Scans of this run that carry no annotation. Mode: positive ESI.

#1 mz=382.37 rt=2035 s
peak, Peak m/z, Int.
1, 365.293, 3.4
2, 364.350, 24.2
3, 355.279, 2.0
4, 354.371, 100.0
5, 340.398, 2.3
6, 323.346, 3.5
7, 322.322, 3.2
8, 282.310, 2.3

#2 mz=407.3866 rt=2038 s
peak, Peak m/z, Int.
1, 389.377, 11.3
2, 365.376, 18.3
3, 349.345, 15.4
4, 177.163, 8.8
5, 165.163, 17.5
6, 163.148, 11.8
7, 151.148, 26.2
8, 149.132, 14.8
9, 137.132, 32.5
10, 136.972, 7.6
11, 135.116, 11.4
12, 123.116, 100.0
13, 121.101, 16.5
14, 111.116, 26.3
15, 109.101, 74.7
16, 99.080, 10.4
17, 97.101, 23.5
18, 95.085, 36.5

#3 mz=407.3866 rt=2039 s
peak, Peak m/z, Int.
1, 390.081, 7.5
2, 389.325, 100.0
3, 371.360, 11.2
4, 351.293, 7.1
5, 349.333, 15.4
6, 347.378, 5.6
7, 295.079, 21.2
8, 277.173, 4.2
9, 233.246, 5.2
10, 191.197, 5.1
11, 183.107, 4.2
12, 179.222, 4.2
13, 165.170, 7.6
14, 151.120, 9.6
15, 137.109, 6.7
16, 123.091, 22.5
17, 109.077, 10.8
18, 95.074, 5.0

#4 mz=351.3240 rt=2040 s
peak, Peak m/z, Int.
1, 351.321, 72.9
2, 333.314, 69.0
3, 249.221, 23.8
4, 207.174, 26.4
5, 183.137, 74.7
6, 179.179, 28.1
7, 179.143, 30.5
8, 165.163, 31.8
9, 165.127, 29.7
10, 151.148, 43.8
11, 141.091, 34.0
12, 137.132, 100.0
13, 123.116, 83.7
14, 113.059, 28.7
15, 111.116, 35.5
16, 109.101, 80.3
17, 97.101, 38.7
18, 95.085, 65.1

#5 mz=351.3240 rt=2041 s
peak, Peak m/z, Int.
1, 333.337, 100.0
2, 315.319, 11.2
3, 305.357, 10.6
4, 295.345, 5.6
5, 281.270, 7.0
6, 267.249, 13.2
7, 253.207, 9.9
8, 249.249, 9.1
9, 239.205, 8.4
10, 225.189, 9.9
11, 221.278, 8.2
12, 207.206, 14.1
13, 183.128, 7.9
14, 179.195, 5.8
15, 165.164, 7.6
16, 151.140, 6.7
17, 137.096, 6.8
18, 123.100, 8.3

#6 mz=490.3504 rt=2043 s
peak, Peak m/z, Int.
1, 473.329, 100.0
2, 472.460, 41.0
3, 455.362, 12.0
4, 434.309, 4.0
5, 378.368, 2.8
6, 329.150, 12.1
7, 151.100, 5.8

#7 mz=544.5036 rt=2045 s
peak, Peak m/z, Int.
1, 544.504, 85.9
2, 527.443, 7.5
3, 526.534, 6.9
4, 501.488, 6.4
5, 489.319, 10.3
6, 488.341, 9.5
7, 487.440, 2.3
8, 433.380, 12.6
9, 432.396, 100.0
10, 431.449, 10.0
11, 406.375, 5.1
12, 405.400, 44.2
13, 293.340, 2.7

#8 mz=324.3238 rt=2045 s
peak, Peak m/z, Int.
1, 324.325, 100.0
2, 307.299, 14.6
3, 289.289, 2.1
4, 283.317, 1.9
5, 282.315, 3.3
6, 163.148, 1.5
7, 149.132, 3.0
8, 137.132, 1.7
9, 135.117, 3.5
10, 123.116, 3.3
11, 121.101, 3.3
12, 111.116, 3.3
13, 111.080, 1.4
14, 109.101, 5.8
15, 107.085, 2.0
16, 97.101, 5.4
17, 97.064, 2.2
18, 95.085, 7.5

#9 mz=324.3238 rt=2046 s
peak, Peak m/z, Int.
1, 308.343, 7.1
2, 307.318, 100.0
3, 293.270, 11.1
4, 289.283, 45.5
5, 283.278, 7.5
6, 280.151, 6.1
7, 279.190, 4.8
8, 269.220, 6.6
9, 267.314, 6.2
10, 257.237, 14.8
11, 181.221, 5.4
12, 149.140, 8.0
13, 137.128, 11.0
14, 135.140, 8.8
15, 123.128, 7.8
16, 121.118, 4.3
17, 111.098, 8.4
18, 69.055, 13.8

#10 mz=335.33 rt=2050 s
peak, Peak m/z, Int.
1, 335.334, 100.0
2, 317.321, 9.6
3, 191.179, 15.7
4, 167.143, 15.7
5, 151.148, 11.6
6, 149.132, 17.5
7, 139.112, 9.5
8, 137.132, 16.4
9, 135.116, 10.1
10, 125.096, 22.2
11, 123.116, 37.7
12, 121.101, 16.8
13, 111.116, 19.9
14, 109.101, 38.2
15, 107.085, 10.3
16, 97.101, 18.8
17, 97.064, 13.0
18, 95.085, 22.4

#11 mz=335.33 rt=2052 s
peak, Peak m/z, Int.
1, 317.384, 100.0
2, 299.356, 3.6
3, 291.359, 3.6
4, 247.282, 4.7
5, 209.206, 4.5
6, 193.250, 7.0
7, 191.207, 24.6
8, 179.231, 6.5
9, 167.135, 28.0
10, 163.167, 4.7
11, 153.184, 6.0
12, 149.113, 8.4
13, 139.154, 4.1
14, 125.169, 11.4
15, 123.072, 14.8
16, 121.132, 4.8
17, 107.073, 4.6
18, 95.127, 8.0

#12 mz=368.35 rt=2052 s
peak, Peak m/z, Int.
1, 368.353, 100.0
2, 350.341, 67.8
3, 340.356, 9.2
4, 326.341, 6.2
5, 323.331, 5.5
6, 310.309, 8.6
7, 298.310, 17.5
8, 294.278, 1.8
9, 282.315, 8.0
10, 270.315, 2.2
11, 123.117, 1.5
12, 112.075, 4.7
13, 111.117, 1.4
14, 109.101, 1.6
15, 97.101, 1.8
16, 95.085, 1.8

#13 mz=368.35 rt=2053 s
peak, Peak m/z, Int.
1, 351.330, 2.2
2, 350.330, 100.0
3, 340.344, 16.9
4, 332.258, 2.2
5, 326.346, 3.4
6, 310.270, 4.7
7, 298.333, 8.3
8, 282.344, 2.8
9, 270.299, 2.8

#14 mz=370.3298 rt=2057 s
peak, Peak m/z, Int.
1, 353.376, 3.2
2, 352.354, 100.0
3, 335.416, 5.1
4, 334.371, 25.5
5, 328.373, 15.0
6, 324.340, 3.3
7, 323.374, 5.5
8, 97.135, 2.4

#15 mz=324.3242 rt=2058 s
peak, Peak m/z, Int.
1, 307.279, 100.0
2, 306.343, 35.4
3, 289.318, 52.7
4, 288.306, 3.5
5, 282.336, 65.9
6, 280.221, 5.8
7, 279.133, 72.5
8, 268.297, 17.3
9, 233.275, 4.1
10, 226.270, 15.9
11, 212.151, 13.1
12, 149.167, 5.5
13, 139.149, 8.0
14, 137.128, 5.7
15, 135.099, 6.8
16, 125.148, 5.2
17, 123.031, 5.1
18, 74.094, 4.9

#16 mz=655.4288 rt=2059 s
peak, Peak m/z, Int.
1, 644.336, 11.8
2, 638.368, 84.4
3, 637.616, 98.3
4, 620.542, 11.6
5, 619.739, 19.2
6, 599.258, 55.3
7, 597.472, 19.5
8, 595.304, 17.0
9, 592.675, 15.4
10, 579.609, 14.6
11, 567.511, 19.7
12, 543.444, 100.0
13, 529.499, 28.4
14, 453.253, 13.4
15, 371.246, 11.4
16, 341.380, 10.6
17, 255.267, 11.7
18, 227.189, 15.0

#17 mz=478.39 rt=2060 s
peak, Peak m/z, Int.
1, 461.372, 100.0
2, 460.511, 81.4
3, 442.487, 3.6
4, 434.657, 2.2
5, 433.401, 3.2
6, 432.386, 2.8
7, 423.412, 7.2
8, 422.419, 3.8
9, 391.393, 4.6
10, 367.375, 2.2
11, 366.439, 2.9
12, 300.326, 61.2
13, 280.314, 2.1
14, 210.115, 2.5
15, 179.104, 3.0
16, 152.138, 2.4
17, 151.183, 4.3
18, 123.134, 2.9

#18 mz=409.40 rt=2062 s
peak, Peak m/z, Int.
1, 392.313, 9.5
2, 391.388, 100.0
3, 373.366, 19.1
4, 365.367, 6.0
5, 353.263, 26.8
6, 351.426, 4.9
7, 349.358, 7.1
8, 307.322, 4.7
9, 207.249, 5.9
10, 193.161, 9.7
11, 179.207, 5.9
12, 165.182, 11.3
13, 151.103, 13.9
14, 137.159, 6.2
15, 123.109, 21.3
16, 111.135, 8.3
17, 109.102, 11.0
18, 95.068, 5.2

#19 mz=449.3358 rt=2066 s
peak, Peak m/z, Int.
1, 432.356, 5.0
2, 431.354, 100.0
3, 419.417, 2.7
4, 413.487, 12.2
5, 405.467, 3.6
6, 403.266, 6.2
7, 393.340, 6.9
8, 391.447, 5.5
9, 389.439, 9.9
10, 375.390, 3.9
11, 371.306, 3.7
12, 347.347, 2.8
13, 221.258, 3.0
14, 193.243, 3.8
15, 151.179, 5.5
16, 137.082, 3.0
17, 123.089, 12.1
18, 109.129, 3.8

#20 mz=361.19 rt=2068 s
peak, Peak m/z, Int.
1, 361.192, 100.0
2, 305.129, 77.1
3, 249.067, 19.1

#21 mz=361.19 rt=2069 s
peak, Peak m/z, Int.
1, 343.276, 4.0
2, 306.095, 3.4
3, 305.120, 100.0
4, 249.136, 4.1

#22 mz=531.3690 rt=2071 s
peak, Peak m/z, Int.
1, 514.435, 3.4
2, 513.367, 62.8
3, 496.439, 4.0
4, 495.567, 3.1
5, 489.274, 5.8
6, 486.457, 6.7
7, 475.254, 100.0
8, 473.537, 5.7
9, 471.382, 4.1
10, 457.308, 6.4
11, 419.199, 6.0
12, 417.362, 2.8

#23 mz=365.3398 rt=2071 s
peak, Peak m/z, Int.
1, 365.340, 68.4
2, 347.329, 34.8
3, 179.143, 26.7
4, 165.163, 32.0
5, 155.106, 43.3
6, 151.148, 54.9
7, 151.111, 30.1
8, 141.091, 25.9
9, 137.132, 75.8
10, 137.096, 34.9
11, 127.075, 28.6
12, 123.116, 81.6
13, 123.080, 35.0
14, 113.059, 100.0
15, 111.116, 27.6
16, 109.101, 87.6
17, 97.101, 28.0
18, 95.085, 44.3

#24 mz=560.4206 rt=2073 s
peak, Peak m/z, Int.
1, 551.979, 6.3
2, 543.398, 51.6
3, 542.502, 100.0
4, 541.528, 30.7
5, 525.512, 6.9
6, 524.715, 9.6
7, 515.366, 19.1
8, 514.529, 11.8
9, 504.252, 26.1
10, 503.550, 11.1
11, 502.453, 14.3
12, 499.453, 8.1
13, 476.266, 13.5
14, 474.857, 9.3
15, 473.302, 71.8
16, 448.483, 6.6
17, 441.326, 9.5
18, 250.317, 11.6

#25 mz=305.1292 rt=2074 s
peak, Peak m/z, Int.
1, 287.262, 5.4
2, 250.078, 3.0
3, 249.054, 100.0

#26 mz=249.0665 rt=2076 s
peak, Peak m/z, Int.
1, 231.210, 100.0
2, 221.193, 7.4
3, 207.202, 9.4
4, 203.248, 16.3
5, 193.247, 10.9
6, 191.180, 6.7
7, 189.161, 4.3
8, 187.141, 4.6
9, 176.163, 8.8
10, 173.155, 4.7
11, 165.180, 21.5
12, 153.113, 4.8
13, 149.175, 10.3
14, 137.138, 5.3
15, 136.109, 8.4
16, 123.100, 23.5
17, 118.088, 5.1
18, 95.099, 5.4

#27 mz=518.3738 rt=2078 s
peak, Peak m/z, Int.
1, 473.316, 42.0
2, 432.338, 7.5
3, 417.254, 100.0
4, 364.278, 2.1
5, 363.274, 2.3
6, 361.192, 77.8
7, 305.129, 2.6

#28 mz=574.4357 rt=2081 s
peak, Peak m/z, Int.
1, 565.585, 15.8
2, 557.430, 49.5
3, 556.312, 100.0
4, 542.475, 10.7
5, 539.419, 10.9
6, 538.551, 6.6
7, 529.349, 43.0
8, 518.602, 18.3
9, 517.566, 11.4
10, 516.417, 17.7
11, 515.520, 14.2
12, 500.449, 5.5
13, 475.671, 7.7
14, 473.455, 19.1
15, 462.442, 14.0
16, 461.362, 10.9
17, 443.272, 5.9
18, 227.232, 4.9

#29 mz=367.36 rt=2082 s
peak, Peak m/z, Int.
1, 350.340, 6.5
2, 349.361, 100.0
3, 331.299, 27.4
4, 311.268, 6.2
5, 309.335, 13.5
6, 291.280, 5.1
7, 191.165, 8.8
8, 177.098, 5.3
9, 167.158, 4.8
10, 163.146, 4.9
11, 149.165, 7.5
12, 137.068, 11.6
13, 125.089, 6.5
14, 123.075, 12.8
15, 111.108, 8.5
16, 109.083, 6.9
17, 97.079, 5.2
18, 95.109, 5.2

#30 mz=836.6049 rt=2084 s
peak, Peak m/z, Int.
1, 819.593, 20.6
2, 818.795, 7.3
3, 777.579, 3.4
4, 749.494, 3.1
5, 651.528, 64.9
6, 487.374, 3.9
7, 255.267, 7.2
8, 227.130, 100.0
9, 199.132, 3.5

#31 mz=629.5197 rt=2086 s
peak, Peak m/z, Int.
1, 629.521, 100.0
2, 614.498, 2.1
3, 557.476, 1.0
4, 543.460, 8.4
5, 517.396, 41.9
6, 500.406, 1.2
7, 487.398, 3.0
8, 475.398, 7.7
9, 461.334, 3.3
10, 431.336, 22.6
11, 363.274, 2.1

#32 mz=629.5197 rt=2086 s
peak, Peak m/z, Int.
1, 599.482, 2.2
2, 543.500, 13.5
3, 517.396, 100.0
4, 487.421, 7.3
5, 475.426, 3.0
6, 461.323, 4.7
7, 431.360, 18.7
8, 364.309, 3.3

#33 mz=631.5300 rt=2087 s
peak, Peak m/z, Int.
1, 631.529, 100.0
2, 616.508, 1.1
3, 615.506, 0.9
4, 558.479, 1.0
5, 545.467, 2.1
6, 544.464, 2.2
7, 519.403, 14.7
8, 518.400, 16.8
9, 517.396, 2.1
10, 477.406, 3.0
11, 476.403, 7.0
12, 475.397, 2.8
13, 462.336, 0.8
14, 433.342, 4.1
15, 432.338, 6.1
16, 431.336, 2.4
17, 364.278, 1.1
18, 363.274, 1.0

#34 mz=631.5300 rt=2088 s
peak, Peak m/z, Int.
1, 545.445, 8.9
2, 544.455, 10.4
3, 519.372, 70.6
4, 518.424, 100.0
5, 517.413, 16.8
6, 489.400, 3.5
7, 488.398, 4.9
8, 477.425, 3.5
9, 476.416, 7.9
10, 475.430, 4.0
11, 463.341, 2.2
12, 462.331, 3.6
13, 433.327, 6.4
14, 432.347, 14.2
15, 431.328, 6.3
16, 365.328, 2.2
17, 364.294, 2.6

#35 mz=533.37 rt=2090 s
peak, Peak m/z, Int.
1, 524.955, 2.7
2, 516.384, 16.0
3, 515.480, 100.0
4, 498.193, 2.7
5, 497.396, 10.1
6, 491.592, 3.8
7, 488.378, 4.2
8, 487.501, 7.2
9, 477.175, 13.7
10, 475.500, 21.1
11, 474.350, 22.4
12, 473.415, 24.2
13, 459.445, 6.1
14, 455.497, 3.2
15, 445.485, 4.6
16, 421.388, 5.4
17, 403.377, 2.4
18, 267.249, 2.6

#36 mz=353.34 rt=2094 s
peak, Peak m/z, Int.
1, 335.330, 48.0
2, 317.319, 35.1
3, 191.179, 51.3
4, 167.143, 30.6
5, 163.148, 16.5
6, 151.148, 45.9
7, 149.132, 77.7
8, 137.132, 36.0
9, 135.116, 17.8
10, 125.132, 26.3
11, 125.096, 45.3
12, 123.116, 64.9
13, 121.101, 30.1
14, 111.116, 57.9
15, 109.101, 100.0
16, 107.085, 20.9
17, 97.101, 58.5
18, 95.085, 49.2

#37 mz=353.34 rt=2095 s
peak, Peak m/z, Int.
1, 336.367, 5.8
2, 335.326, 100.0
3, 317.308, 37.9
4, 297.280, 5.3
5, 269.281, 4.7
6, 233.265, 5.3
7, 207.211, 4.8
8, 193.148, 7.0
9, 191.123, 24.4
10, 149.112, 17.1
11, 143.038, 5.1
12, 139.078, 4.4
13, 125.097, 9.4
14, 123.030, 17.2
15, 111.027, 9.4
16, 109.095, 12.3
17, 97.130, 11.0
18, 85.110, 4.5

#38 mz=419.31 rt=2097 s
peak, Peak m/z, Int.
1, 402.296, 6.0
2, 401.393, 46.9
3, 363.206, 100.0
4, 362.013, 28.8
5, 359.262, 3.5
6, 307.317, 9.4
7, 293.136, 48.2
8, 289.108, 6.7
9, 279.151, 16.5
10, 275.120, 41.8
11, 261.222, 8.7
12, 167.053, 9.1
13, 149.079, 9.3
14, 141.107, 5.9
15, 127.120, 48.6
16, 123.154, 4.6
17, 85.097, 14.6
18, 71.060, 8.4

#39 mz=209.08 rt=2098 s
peak, Peak m/z, Int.
1, 191.129, 91.7
2, 189.808, 2.9
3, 167.027, 50.4
4, 163.187, 3.7
5, 151.168, 4.0
6, 149.000, 100.0
7, 123.130, 2.2
8, 100.130, 3.9

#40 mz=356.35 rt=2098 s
peak, Peak m/z, Int.
1, 339.327, 8.3
2, 338.341, 100.0
3, 328.357, 21.5
4, 326.340, 4.5
5, 314.307, 4.0
6, 310.346, 21.6
7, 300.325, 17.0
8, 296.330, 8.2
9, 295.299, 3.0
10, 270.314, 3.8
11, 240.269, 4.7
12, 212.237, 10.0
13, 184.205, 12.3
14, 156.174, 5.7
15, 111.117, 3.0

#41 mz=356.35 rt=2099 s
peak, Peak m/z, Int.
1, 339.416, 20.0
2, 338.359, 100.0
3, 328.346, 21.8
4, 300.356, 14.8
5, 298.282, 2.1
6, 296.348, 6.1
7, 270.335, 4.4
8, 240.300, 2.1
9, 184.148, 6.4

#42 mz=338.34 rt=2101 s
peak, Peak m/z, Int.
1, 321.971, 3.8
2, 321.360, 100.0
3, 320.332, 3.4
4, 303.344, 48.4
5, 268.302, 5.4
6, 254.277, 5.3
7, 240.242, 4.7
8, 212.247, 3.6
9, 198.210, 3.6
10, 184.190, 2.7
11, 170.212, 2.9
12, 163.191, 2.4
13, 149.175, 3.0
14, 135.137, 2.1
15, 125.141, 2.2
16, 111.114, 2.1
17, 97.126, 2.8
18, 95.121, 2.3

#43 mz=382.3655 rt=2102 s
peak, Peak m/z, Int.
1, 365.304, 9.8
2, 364.382, 80.2
3, 355.240, 3.0
4, 354.352, 100.0
5, 347.292, 2.2
6, 346.419, 3.2
7, 327.211, 2.1
8, 324.354, 7.0
9, 323.376, 13.1
10, 322.342, 7.4
11, 321.311, 2.6
12, 298.362, 4.4
13, 284.276, 6.2
14, 282.313, 11.9

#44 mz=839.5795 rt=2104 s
peak, Peak m/z, Int.
1, 831.690, 2.5
2, 823.733, 5.6
3, 822.623, 8.1
4, 806.752, 3.3
5, 655.624, 25.8
6, 359.264, 5.0
7, 271.251, 3.7
8, 255.200, 6.7
9, 227.188, 100.0
10, 199.126, 3.2

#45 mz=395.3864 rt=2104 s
peak, Peak m/z, Int.
1, 377.377, 14.4
2, 193.194, 10.7
3, 191.179, 29.1
4, 177.163, 15.5
5, 165.163, 27.9
6, 163.148, 12.3
7, 151.148, 46.9
8, 149.132, 34.3
9, 137.132, 42.7
10, 135.116, 23.2
11, 127.111, 13.8
12, 125.132, 19.5
13, 123.116, 81.7
14, 121.101, 19.1
15, 111.116, 57.9
16, 109.101, 100.0
17, 97.101, 54.2
18, 95.085, 45.7

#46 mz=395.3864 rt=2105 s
peak, Peak m/z, Int.
1, 395.385, 12.1
2, 378.314, 5.5
3, 377.334, 100.0
4, 359.362, 21.0
5, 354.334, 6.6
6, 335.306, 8.7
7, 233.170, 8.4
8, 193.187, 5.3
9, 191.184, 13.9
10, 165.124, 10.2
11, 151.090, 16.7
12, 137.175, 7.4
13, 125.114, 7.0
14, 123.085, 11.2
15, 111.104, 8.4
16, 109.090, 13.0
17, 97.131, 5.2
18, 95.095, 6.3

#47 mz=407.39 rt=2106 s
peak, Peak m/z, Int.
1, 390.344, 4.0
2, 389.319, 100.0
3, 371.456, 12.0
4, 365.271, 5.6
5, 363.423, 3.6
6, 351.321, 4.3
7, 349.350, 16.5
8, 347.349, 4.3
9, 319.318, 3.6
10, 305.257, 3.8
11, 295.028, 12.1
12, 281.216, 3.6
13, 165.157, 6.2
14, 151.189, 8.5
15, 137.078, 6.5
16, 123.070, 17.4
17, 109.149, 10.9
18, 97.126, 3.4

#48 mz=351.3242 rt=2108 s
peak, Peak m/z, Int.
1, 351.323, 75.9
2, 333.314, 56.9
3, 249.221, 24.7
4, 207.174, 25.1
5, 183.138, 65.3
6, 179.179, 33.9
7, 179.143, 21.6
8, 165.163, 31.3
9, 165.127, 27.3
10, 151.148, 50.6
11, 141.091, 21.9
12, 137.132, 100.0
13, 123.117, 90.5
14, 113.059, 26.3
15, 111.116, 35.8
16, 109.101, 84.4
17, 97.101, 37.1
18, 95.085, 66.1

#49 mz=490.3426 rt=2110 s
peak, Peak m/z, Int.
1, 473.345, 100.0
2, 471.818, 4.0
3, 455.194, 20.6
4, 434.366, 53.0
5, 433.377, 8.0
6, 430.477, 2.4
7, 427.436, 2.2
8, 416.375, 2.5
9, 378.359, 13.5
10, 360.329, 3.3
11, 329.245, 12.4
12, 151.192, 7.2
13, 123.164, 2.5

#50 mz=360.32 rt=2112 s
peak, Peak m/z, Int.
1, 360.323, 100.0
2, 305.129, 28.7
3, 275.161, 0.7
4, 249.067, 3.3
5, 216.084, 0.6
6, 102.861, 0.6

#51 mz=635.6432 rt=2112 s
peak, Peak m/z, Int.
1, 619.422, 2.4
2, 596.003, 2.5
3, 587.068, 2.9
4, 579.322, 11.0
5, 549.105, 2.6
6, 523.260, 100.0
7, 467.196, 34.3
8, 422.448, 2.7
9, 419.383, 2.9
10, 411.135, 4.5
11, 403.272, 2.7
12, 382.151, 2.7
13, 227.810, 2.4
14, 207.810, 2.2
15, 184.073, 3.0
16, 103.990, 2.3
17, 101.009, 2.3
18, 93.099, 2.3

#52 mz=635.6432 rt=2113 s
peak, Peak m/z, Int.
1, 618.431, 7.6
2, 617.501, 6.9
3, 580.300, 11.4
4, 579.310, 50.7
5, 575.606, 2.2
6, 561.319, 2.2
7, 523.333, 6.4
8, 338.340, 100.0
9, 321.213, 2.8
10, 298.272, 12.0
11, 227.214, 4.8
12, 199.233, 3.3

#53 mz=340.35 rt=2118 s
peak, Peak m/z, Int.
1, 323.350, 100.0
2, 322.353, 11.6
3, 305.326, 45.5
4, 304.351, 4.9
5, 303.342, 3.1
6, 296.340, 17.6
7, 284.302, 3.1
8, 270.306, 2.6
9, 256.311, 2.7
10, 242.270, 3.8
11, 241.254, 2.4
12, 228.231, 2.5

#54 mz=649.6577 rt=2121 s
peak, Peak m/z, Int.
1, 632.585, 3.3
2, 631.652, 7.3
3, 593.463, 3.1
4, 591.593, 3.0
5, 589.609, 4.8
6, 340.151, 3.0
7, 338.375, 35.2
8, 312.360, 100.0

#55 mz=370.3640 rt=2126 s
peak, Peak m/z, Int.
1, 370.368, 29.4
2, 353.267, 17.3
3, 352.319, 100.0
4, 342.414, 3.6
5, 340.317, 5.1
6, 335.293, 20.5
7, 334.314, 9.0
8, 328.378, 2.0
9, 325.288, 3.9
10, 324.281, 4.5
11, 323.296, 5.1
12, 317.380, 2.1
13, 314.321, 24.0
14, 310.322, 2.9
15, 296.358, 6.0
16, 123.162, 3.4

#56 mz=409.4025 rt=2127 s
peak, Peak m/z, Int.
1, 391.394, 11.6
2, 353.245, 11.6
3, 193.195, 12.9
4, 191.179, 16.9
5, 179.179, 14.5
6, 165.163, 29.1
7, 163.147, 15.1
8, 151.148, 57.9
9, 149.132, 20.9
10, 141.127, 11.7
11, 137.132, 55.1
12, 125.132, 30.5
13, 123.117, 91.9
14, 121.101, 14.8
15, 111.117, 64.7
16, 109.101, 100.0
17, 97.101, 56.9
18, 95.085, 58.0

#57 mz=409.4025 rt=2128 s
peak, Peak m/z, Int.
1, 392.383, 7.1
2, 391.355, 100.0
3, 373.350, 20.9
4, 365.393, 6.2
5, 353.350, 7.7
6, 349.346, 5.9
7, 249.306, 5.5
8, 225.246, 5.3
9, 193.149, 10.9
10, 179.219, 7.0
11, 165.159, 11.5
12, 151.159, 16.3
13, 137.104, 8.8
14, 125.134, 7.7
15, 123.096, 15.3
16, 109.100, 13.0
17, 97.102, 6.0
18, 95.070, 6.2

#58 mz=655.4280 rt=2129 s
peak, Peak m/z, Int.
1, 638.580, 28.2
2, 637.444, 53.1
3, 620.591, 9.2
4, 609.678, 13.7
5, 599.440, 35.7
6, 598.692, 11.1
7, 597.677, 37.0
8, 595.618, 12.0
9, 581.439, 15.8
10, 543.557, 100.0
11, 509.555, 13.6
12, 388.205, 9.0
13, 371.324, 9.5
14, 369.443, 12.3
15, 365.405, 12.0
16, 311.302, 16.0
17, 297.323, 10.3
18, 265.140, 8.9

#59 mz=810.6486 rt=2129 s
peak, Peak m/z, Int.
1, 678.411, 3.3
2, 625.515, 26.9
3, 603.532, 28.2
4, 560.326, 3.1
5, 441.239, 4.9
6, 417.257, 5.9
7, 361.189, 4.6
8, 342.002, 3.2
9, 339.289, 5.2
10, 338.336, 5.4
11, 332.218, 3.1
12, 265.254, 3.6
13, 227.200, 11.4
14, 207.998, 100.0
15, 184.073, 93.6
16, 121.100, 6.4
17, 120.966, 16.6
18, 110.020, 4.3

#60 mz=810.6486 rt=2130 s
peak, Peak m/z, Int.
1, 793.539, 5.2
2, 792.656, 4.1
3, 723.438, 4.9
4, 625.506, 15.4
5, 603.499, 2.8
6, 473.249, 100.0
7, 417.218, 10.4
8, 361.239, 2.2
9, 338.285, 10.2
10, 207.944, 3.0

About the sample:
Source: Homo sapiens
Instrument: LTQ Orbitrap Velos
Preparation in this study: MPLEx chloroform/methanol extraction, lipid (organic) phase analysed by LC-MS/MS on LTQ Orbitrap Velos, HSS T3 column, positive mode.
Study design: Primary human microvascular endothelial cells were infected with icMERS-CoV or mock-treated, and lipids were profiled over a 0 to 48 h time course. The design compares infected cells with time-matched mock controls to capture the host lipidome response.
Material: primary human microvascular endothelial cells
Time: 12 h
Extract: MPLEx chloroform phase (lipids)
Method: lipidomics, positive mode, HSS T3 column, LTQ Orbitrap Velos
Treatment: mock infection
Dataset: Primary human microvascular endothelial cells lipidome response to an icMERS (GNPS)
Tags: omics, lipidomics, MERS-CoV
